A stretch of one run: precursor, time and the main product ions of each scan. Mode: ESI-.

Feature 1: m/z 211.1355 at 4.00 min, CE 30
strong (>30%): 116.8964 112.9844 167.1069 140.0080 83.9549

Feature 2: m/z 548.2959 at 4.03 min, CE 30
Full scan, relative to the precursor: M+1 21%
strong (>30%): 283.2641 210.7918 210.7736 302.8255
medium (5-30%): 270.1089 531.9573

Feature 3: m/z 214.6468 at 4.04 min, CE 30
strong (>30%): 106.1013 105.1271

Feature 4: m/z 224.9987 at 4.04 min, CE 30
strong (>30%): 111.0052 224.9985 181.0075 139.8960
medium (5-30%): 130.9912 55.9261 212.2172 91.0846 188.8148 104.1368 198.8049

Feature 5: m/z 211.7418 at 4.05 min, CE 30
strong (>30%): 58.2728 162.6532 60.5263 62.1824 178.1935 151.6119 62.4409 145.5915 85.9647 55.3086

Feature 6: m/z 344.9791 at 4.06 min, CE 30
strong (>30%): 280.9836 302.8257 91.0638 161.0175 76.9395 69.0721

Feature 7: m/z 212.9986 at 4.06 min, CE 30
strong (>30%): 168.9886
medium (5-30%): 118.9231
weak (<5%): 118.8944 192.9901 181.9160 71.9052 55.0799

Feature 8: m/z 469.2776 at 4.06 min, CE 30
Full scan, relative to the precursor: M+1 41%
strong (>30%): 112.9845 215.0199 211.1969 215.0307 316.0819
medium (5-30%): 173.1686 90.0925 131.9440 163.1183 132.0067 182.9734 101.0548 111.9573 265.7365

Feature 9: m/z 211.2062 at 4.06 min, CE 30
strong (>30%): 112.9844 116.8963 167.1069 54.0026 65.9124 123.0929 60.0046

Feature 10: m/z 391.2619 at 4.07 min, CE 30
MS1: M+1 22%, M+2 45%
strong (>30%): 215.0009 215.0119 211.8318 370.8220 214.9822 302.8320 92.9530 63.9441

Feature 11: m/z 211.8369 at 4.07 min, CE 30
strong (>30%): 102.7902 80.1157 51.6088 91.4556 51.4651 51.7984 96.7355

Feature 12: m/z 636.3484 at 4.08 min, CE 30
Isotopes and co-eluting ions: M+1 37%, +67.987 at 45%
strong (>30%): 112.9845 302.8238 292.2539 84.9431 60.0723

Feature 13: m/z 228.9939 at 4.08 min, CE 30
strong (>30%): 112.9845 182.9879
medium (5-30%): 68.9947 132.9911
weak (<5%): 82.9408 90.9581 64.0439 93.8754 161.1945

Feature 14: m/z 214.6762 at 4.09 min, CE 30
strong (>30%): 91.0191 61.9523 116.9277 104.0213 137.1795 133.1552

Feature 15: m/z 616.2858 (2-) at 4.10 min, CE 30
strong (>30%): 210.5788 302.8301 214.6823 210.5595 480.3095 283.2631
medium (5-30%): 196.0377 444.7284 490.5470 171.2172 328.5699 95.2636 350.4974 140.7830

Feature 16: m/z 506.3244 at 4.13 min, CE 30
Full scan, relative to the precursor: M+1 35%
strong (>30%): 309.2799 210.9783 302.8344
medium (5-30%): 210.9361 91.9774 177.8413 434.2612 324.8479 211.0022 179.1751 104.0396

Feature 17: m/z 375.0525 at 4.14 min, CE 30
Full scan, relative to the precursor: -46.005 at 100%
strong (>30%): 329.0472 302.8290 212.0076 367.7155 211.9800 161.0016 63.0722 225.0431 162.1855 61.0585 76.0741

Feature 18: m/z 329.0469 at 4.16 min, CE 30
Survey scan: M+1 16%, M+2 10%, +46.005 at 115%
strong (>30%): 231.0122 155.0138 309.0407 302.8322 199.9900 163.1707 96.9913 255.3051 160.8259 272.2463 76.8990

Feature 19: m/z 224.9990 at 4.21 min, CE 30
strong (>30%): 111.0053 181.0075 224.9982 139.8961
medium (5-30%): 130.9914 178.1376 107.8452 134.8365 187.0737 153.8912 101.8681 97.0647 136.9725

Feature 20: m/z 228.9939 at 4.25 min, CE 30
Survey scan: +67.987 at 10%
strong (>30%): 112.9845 182.9879
medium (5-30%): 68.9947 132.9908
weak (<5%): 84.9897 121.9866 64.9888 104.9157 169.0854

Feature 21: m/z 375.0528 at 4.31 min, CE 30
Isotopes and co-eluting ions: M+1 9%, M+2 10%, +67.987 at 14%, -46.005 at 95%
strong (>30%): 302.8308 329.0474 211.9921 211.9994 149.9082 105.0615 69.0570 236.9696 217.9318 322.8431 162.8448 51.9247 331.8027

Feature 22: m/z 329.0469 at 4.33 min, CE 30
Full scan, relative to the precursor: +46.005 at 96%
strong (>30%): 231.0123 155.0138 302.8272 175.0200 96.9916 146.9226 56.9549 124.1129 51.0170 81.0086 79.0431

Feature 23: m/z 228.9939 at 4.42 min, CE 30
strong (>30%): 112.9844 182.9879
medium (5-30%): 68.9945 132.9906
weak (<5%): 194.2210 77.9172 175.9653 212.1458 116.1463 102.0127 85.8932 78.0639

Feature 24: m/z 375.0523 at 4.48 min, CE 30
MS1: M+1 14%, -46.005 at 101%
strong (>30%): 329.0459 309.0392 330.2926 302.8304 113.1065 212.0098 211.9863 224.0516 211.9909

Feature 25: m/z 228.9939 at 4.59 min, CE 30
strong (>30%): 112.9845 182.9880
medium (5-30%): 68.9946 132.9909 141.0353
weak (<5%): 75.0913 77.9608 53.9799

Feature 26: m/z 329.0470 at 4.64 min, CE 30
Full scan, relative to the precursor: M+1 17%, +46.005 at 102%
strong (>30%): 302.8214 319.7468 289.9950 60.0234 175.0415 106.8701 259.8528 110.8956 78.0676

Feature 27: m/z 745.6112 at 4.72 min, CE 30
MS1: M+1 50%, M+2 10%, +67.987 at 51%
strong (>30%): 302.8305 343.9545 179.8896 619.5685 567.6520 263.1770 187.7955 135.0128 93.0737 57.0183

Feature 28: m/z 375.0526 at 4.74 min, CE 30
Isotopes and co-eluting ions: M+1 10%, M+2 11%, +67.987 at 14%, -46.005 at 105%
strong (>30%): 302.8222 329.0471 212.0011 151.1981 291.9994 54.9863 59.0357 276.1289 99.1046

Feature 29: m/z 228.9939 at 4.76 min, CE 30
strong (>30%): 112.9845 182.9878
medium (5-30%): 68.9946
weak (<5%): 56.9014 149.8291 159.9635 151.0464 109.9701 91.0731

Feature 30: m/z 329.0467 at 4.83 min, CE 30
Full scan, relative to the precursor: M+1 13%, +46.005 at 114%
strong (>30%): 309.0407 302.8254 96.9915 155.0138 67.0800 94.9861 201.0690 324.6690 152.9831 187.1391 98.0917 109.1355 94.9722

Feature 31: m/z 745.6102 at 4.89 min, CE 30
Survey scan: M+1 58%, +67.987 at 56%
strong (>30%): 302.8281 589.9100 55.9268 214.9046 295.1512 659.3973 377.7542 674.3181 276.6988 144.9298 441.9506 58.9351

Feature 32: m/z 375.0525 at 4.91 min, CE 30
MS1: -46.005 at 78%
strong (>30%): 309.0397 212.0124 302.8262 329.0457 352.9604 83.0014 195.9084 293.1253 68.8948 100.9127 151.8469

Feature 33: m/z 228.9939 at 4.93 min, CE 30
strong (>30%): 112.9845 182.9879
medium (5-30%): 68.9946 132.9909
weak (<5%): 208.9852 130.0234

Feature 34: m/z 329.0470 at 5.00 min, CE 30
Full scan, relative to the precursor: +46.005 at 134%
strong (>30%): 175.0202 231.0120 96.9916 302.8341 155.0134 100.8889 217.1891 232.7454 146.9223 103.9214 220.1198 327.2557 126.8952 139.9593

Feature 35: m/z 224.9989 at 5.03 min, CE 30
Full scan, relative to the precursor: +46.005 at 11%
strong (>30%): 224.9988 111.0053 181.0075 139.8961
medium (5-30%): 136.0562 121.0600 74.0088

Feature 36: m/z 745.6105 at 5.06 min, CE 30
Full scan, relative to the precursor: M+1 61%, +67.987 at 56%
strong (>30%): 302.8309 352.8423 566.4598 630.0811 650.3057 56.0188 186.1782 231.0284 496.3412 169.0972 117.0969 90.9873 213.8967

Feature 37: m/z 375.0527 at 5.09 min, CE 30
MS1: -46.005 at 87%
strong (>30%): 309.0409 329.0470 302.8377 150.8251 214.1447 130.9373 229.1359 155.9993 118.1274

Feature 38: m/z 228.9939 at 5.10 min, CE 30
strong (>30%): 112.9845 182.9879
medium (5-30%): 68.9948
weak (<5%): 61.9529 206.7911 70.9529 65.0179 110.8990 75.9596

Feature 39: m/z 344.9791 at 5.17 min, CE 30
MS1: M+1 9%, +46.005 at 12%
strong (>30%): 280.9822 302.8375 60.0175 178.1732 278.7101 68.0494

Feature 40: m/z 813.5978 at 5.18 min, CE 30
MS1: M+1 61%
strong (>30%): 302.8357 112.9845 335.9112 702.2740 776.7270 231.1814 409.1301
medium (5-30%): 112.9753

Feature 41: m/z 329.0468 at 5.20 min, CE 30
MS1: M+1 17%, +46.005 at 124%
strong (>30%): 231.0122 155.0136 96.9916 329.0473 175.0201 140.8690 131.0886 111.9541

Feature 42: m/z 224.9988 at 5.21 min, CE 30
strong (>30%): 111.0051 224.9980 181.0078
medium (5-30%): 198.1767

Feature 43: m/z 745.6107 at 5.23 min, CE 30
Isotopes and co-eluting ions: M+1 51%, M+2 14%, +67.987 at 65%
strong (>30%): 302.8338 494.5525 367.8796 139.1476 53.9583 259.9312 398.9079 84.9310 103.8636 72.9023

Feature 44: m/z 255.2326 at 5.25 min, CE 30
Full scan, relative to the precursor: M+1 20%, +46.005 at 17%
strong (>30%): 255.2327
medium (5-30%): 195.9756 70.9585 60.0205 130.0992 95.0164 61.9653 119.0502 183.9510 131.0780 126.1205

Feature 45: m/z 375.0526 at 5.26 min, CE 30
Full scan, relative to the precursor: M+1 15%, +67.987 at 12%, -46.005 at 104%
strong (>30%): 302.8311 212.0101 329.0470 306.8056 137.8278 189.2233 174.9996 56.0628

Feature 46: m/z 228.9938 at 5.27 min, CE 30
strong (>30%): 112.9845 182.9880
medium (5-30%): 132.9908 68.9946 114.1128
weak (<5%): 117.0077 71.8954 208.1494 133.0397 122.1069 117.0031

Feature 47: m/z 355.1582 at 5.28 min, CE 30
strong (>30%): 212.2325 355.1587 116.9275 302.8242 302.8410
medium (5-30%): 162.9741 261.2365 221.8710 301.8102 212.2174 136.1657 59.9351 60.0696 212.2474

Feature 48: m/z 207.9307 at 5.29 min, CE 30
strong (>30%): 139.1638 72.1737 98.5651 168.7115 108.6025 178.9974 148.9665

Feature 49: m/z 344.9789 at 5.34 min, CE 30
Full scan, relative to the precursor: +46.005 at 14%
strong (>30%): 280.9830 256.2320 232.2252 103.9157 166.0392 101.8992 70.8775

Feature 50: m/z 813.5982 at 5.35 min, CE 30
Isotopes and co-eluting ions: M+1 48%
strong (>30%): 112.9846 302.8287
medium (5-30%): 166.8209 783.9716 724.5875 68.9946 551.5018 615.4096

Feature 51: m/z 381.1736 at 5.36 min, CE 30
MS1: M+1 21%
strong (>30%): 381.1729 302.8306 116.9271 211.9600 51.0206 141.1820 65.0565 211.9334 313.7796 273.2781 76.8772

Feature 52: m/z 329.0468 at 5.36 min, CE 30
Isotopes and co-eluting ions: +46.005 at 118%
strong (>30%): 231.0126 302.8336 309.0411 146.9224 175.0198 155.0133 54.0171 249.0341 70.9045 97.0955 73.9989

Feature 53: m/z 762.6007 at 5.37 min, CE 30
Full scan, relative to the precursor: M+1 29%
strong (>30%): 61.9873 302.8361 486.4457 661.4969 125.0974 352.1005 165.0639 388.0483 540.1109 128.0530 307.1500 499.7006 64.9708

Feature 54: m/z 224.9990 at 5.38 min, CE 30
strong (>30%): 111.0051 224.9982 181.0077
medium (5-30%): 186.9196 50.9701 79.8713

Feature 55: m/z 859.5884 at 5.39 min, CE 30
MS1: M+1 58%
strong (>30%): 302.8244 782.0859 611.8233 115.9199 478.1237 222.7415 295.0777 71.0994

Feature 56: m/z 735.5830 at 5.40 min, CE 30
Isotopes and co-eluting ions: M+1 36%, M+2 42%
strong (>30%): 654.8750 524.3088 266.9015 270.2296 75.8779 97.9099

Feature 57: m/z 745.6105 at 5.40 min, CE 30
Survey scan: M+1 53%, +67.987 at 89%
strong (>30%): 302.8321 478.1628 137.8180 260.8290 639.8975 98.0474 315.9362 143.9372 377.2110 397.6501 100.9780 104.0683

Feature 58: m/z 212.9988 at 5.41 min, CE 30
strong (>30%): 168.9886
medium (5-30%): 118.9230 112.9845
weak (<5%): 167.9397 169.8410 134.9318

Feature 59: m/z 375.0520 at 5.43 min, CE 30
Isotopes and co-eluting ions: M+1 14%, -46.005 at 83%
strong (>30%): 302.8300 329.0459 212.0229 212.0008 231.0111 235.1658 269.2387

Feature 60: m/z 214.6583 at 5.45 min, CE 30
strong (>30%): 203.9842 112.9841 168.0172 147.1217

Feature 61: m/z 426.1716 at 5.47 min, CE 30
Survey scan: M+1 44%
strong (>30%): 214.2436 214.2536 302.8237 377.1318 101.0420 148.8543 283.3385 50.9760

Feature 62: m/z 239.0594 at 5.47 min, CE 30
strong (>30%): 223.0280 195.1385
medium (5-30%): 214.2450 112.9282 107.1449 102.9557 71.9874

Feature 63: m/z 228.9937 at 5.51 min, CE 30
strong (>30%): 112.9845 182.9879
medium (5-30%): 68.9946 132.9908
weak (<5%): 116.8940 186.1826 60.9010 177.7874 60.0591 171.8634 72.0784

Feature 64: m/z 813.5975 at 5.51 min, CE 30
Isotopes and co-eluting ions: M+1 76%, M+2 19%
strong (>30%): 112.9845 302.8342 68.9945
medium (5-30%): 769.2944 598.1356 218.2436 131.9895 254.8290 487.9308 95.0630 208.9509

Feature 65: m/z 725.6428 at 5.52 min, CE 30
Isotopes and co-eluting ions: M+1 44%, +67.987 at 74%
strong (>30%): 302.8292 431.3846 61.9610 227.2400 129.0560 331.6661 114.8452 61.0516 154.1467

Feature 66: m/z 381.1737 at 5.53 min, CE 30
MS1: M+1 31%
strong (>30%): 381.1742 116.9273 211.9394
medium (5-30%): 211.9564 204.0943 208.1746 307.3465 211.9312 201.1981 232.1846 260.1097 83.8959 56.9897

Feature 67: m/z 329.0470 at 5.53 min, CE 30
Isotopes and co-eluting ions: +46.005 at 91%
strong (>30%): 302.8303 175.0203 155.0139 309.0407 231.0126 96.9914 134.1223 130.9337 211.0046 140.0634 153.9671

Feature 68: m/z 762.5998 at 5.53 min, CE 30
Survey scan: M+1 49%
strong (>30%): 302.8330 61.9872 359.3612 337.0400 253.7714 475.3640
medium (5-30%): 339.2495 309.1973 457.7059 56.9271

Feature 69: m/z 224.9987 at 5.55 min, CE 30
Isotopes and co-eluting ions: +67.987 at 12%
strong (>30%): 111.0053 224.9985 181.0076
medium (5-30%): 154.0901 130.9917 129.0703 79.9000 68.9425

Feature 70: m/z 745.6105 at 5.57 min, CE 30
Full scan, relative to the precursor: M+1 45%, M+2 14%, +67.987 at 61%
strong (>30%): 302.8351 612.7435 593.0710 660.9888 93.9560 307.3015 185.8350 595.3347 65.0644 104.1007 647.6092 168.1627 332.3163 62.0599

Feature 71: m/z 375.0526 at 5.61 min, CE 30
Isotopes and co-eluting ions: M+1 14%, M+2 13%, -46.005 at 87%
strong (>30%): 211.2619 211.2498 329.0458 302.8237
medium (5-30%): 212.0073 309.0407 291.9404 85.0887 89.0729

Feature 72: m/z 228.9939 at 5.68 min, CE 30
strong (>30%): 112.9845 182.9879
medium (5-30%): 68.9945 132.9909
weak (<5%): 207.2538 165.7976 179.1271 218.0721 140.1546 123.1479

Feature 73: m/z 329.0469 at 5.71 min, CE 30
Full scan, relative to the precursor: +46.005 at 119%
strong (>30%): 231.0124 111.0053 302.8396 143.0343 175.0199 79.9696 235.8267 96.9915 268.9601 76.0377 66.0598 253.0456 98.9634

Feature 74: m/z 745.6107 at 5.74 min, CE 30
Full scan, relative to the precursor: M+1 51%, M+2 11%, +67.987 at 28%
strong (>30%): 498.9999 468.9977 61.9616 135.0962

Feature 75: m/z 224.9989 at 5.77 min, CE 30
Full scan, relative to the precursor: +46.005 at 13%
strong (>30%): 111.0052 224.9991 181.0073
medium (5-30%): 204.9897 59.0372 91.9732 166.1496

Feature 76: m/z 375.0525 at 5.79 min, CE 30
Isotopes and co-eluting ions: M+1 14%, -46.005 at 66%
strong (>30%): 329.0469 302.8336 225.7501 128.1494 275.0658 309.0425 140.8182 234.1814 81.1078 143.1582 302.3013 104.9941

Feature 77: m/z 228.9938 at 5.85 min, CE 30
strong (>30%): 112.9844 182.9879
medium (5-30%): 68.9945
weak (<5%): 102.9560 221.9066 167.1229 66.8921 61.9170

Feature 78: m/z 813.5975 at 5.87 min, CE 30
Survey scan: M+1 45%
strong (>30%): 112.9844 302.8286 455.5567 416.2267 466.8515 284.1158 177.0452 112.0784 352.3609
medium (5-30%): 291.9162 56.9134 70.9749

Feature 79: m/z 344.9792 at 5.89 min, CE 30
strong (>30%): 280.9829 307.1708 197.2442 177.0490 172.8802 244.9187

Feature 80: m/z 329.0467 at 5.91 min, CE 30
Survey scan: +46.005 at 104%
strong (>30%): 302.8272 231.0121 155.0131 302.8449
medium (5-30%): 62.0650 142.8807 121.0353 212.1608 192.0369 111.1005

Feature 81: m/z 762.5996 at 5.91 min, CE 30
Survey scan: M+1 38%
strong (>30%): 61.9873 302.8314 707.1501 634.1232 585.8066 97.0094 216.0813 68.8915 146.8574 65.0657

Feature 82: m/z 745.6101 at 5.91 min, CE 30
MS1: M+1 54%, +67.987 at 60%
strong (>30%): 302.8257 263.0956 107.9440 484.3026 61.9873 310.2774 227.8887 231.1363 74.9557 306.9327 59.9864 396.3286

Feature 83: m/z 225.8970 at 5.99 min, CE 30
strong (>30%): 57.0109 74.0667 70.9396 112.9734

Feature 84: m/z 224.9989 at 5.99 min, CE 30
strong (>30%): 111.0053 224.9989 181.0076
medium (5-30%): 149.9665 139.8958 130.9913 105.8975 65.0792 221.8037

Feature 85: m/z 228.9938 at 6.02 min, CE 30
strong (>30%): 112.9845 182.9878
medium (5-30%): 68.9947 113.1511
weak (<5%): 140.8699 197.2107 84.9642 84.9436

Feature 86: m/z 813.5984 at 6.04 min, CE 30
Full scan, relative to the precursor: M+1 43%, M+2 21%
strong (>30%): 112.9845 302.8335
medium (5-30%): 551.1330 505.1098 488.7184

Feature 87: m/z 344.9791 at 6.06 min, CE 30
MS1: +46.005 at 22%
strong (>30%): 280.9832 302.8325 86.0908 238.8502 54.9883 205.1335 236.0907 168.0769 182.8380

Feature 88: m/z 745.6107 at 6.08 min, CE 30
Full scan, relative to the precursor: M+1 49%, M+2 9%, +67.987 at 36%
strong (>30%): 302.8321 323.0432 153.9991 273.0947 465.5063 442.4594 194.8426 141.0026 132.9696 186.7910 112.9307

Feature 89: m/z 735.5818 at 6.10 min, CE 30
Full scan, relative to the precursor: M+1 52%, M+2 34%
strong (>30%): 302.8390 214.1864 607.1437 468.1579 640.2481 195.9382 299.9333 86.0414 404.1597 186.8358 187.8618 99.8769

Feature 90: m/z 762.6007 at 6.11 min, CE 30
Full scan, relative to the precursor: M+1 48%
strong (>30%): 61.9873 302.8197 302.8400 707.1323 73.0784 109.0683 713.8766 99.0796 232.9088 106.8877

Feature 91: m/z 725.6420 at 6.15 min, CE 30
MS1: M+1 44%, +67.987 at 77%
strong (>30%): 302.8318 302.7725 293.2901 234.8196 376.9863 104.0438 499.0356 134.0563 184.1671 56.9284 52.0398 75.1106

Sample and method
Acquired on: Thermo Q Exactive HF-X Orbitrap
This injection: run type: pooled QC; method: data-dependent MS2, negative mode; material: Hep3B Cells; chromatography: Reversed phase; Thermo Accucore C30 (150 x 2.1mm,2.6um)
Title: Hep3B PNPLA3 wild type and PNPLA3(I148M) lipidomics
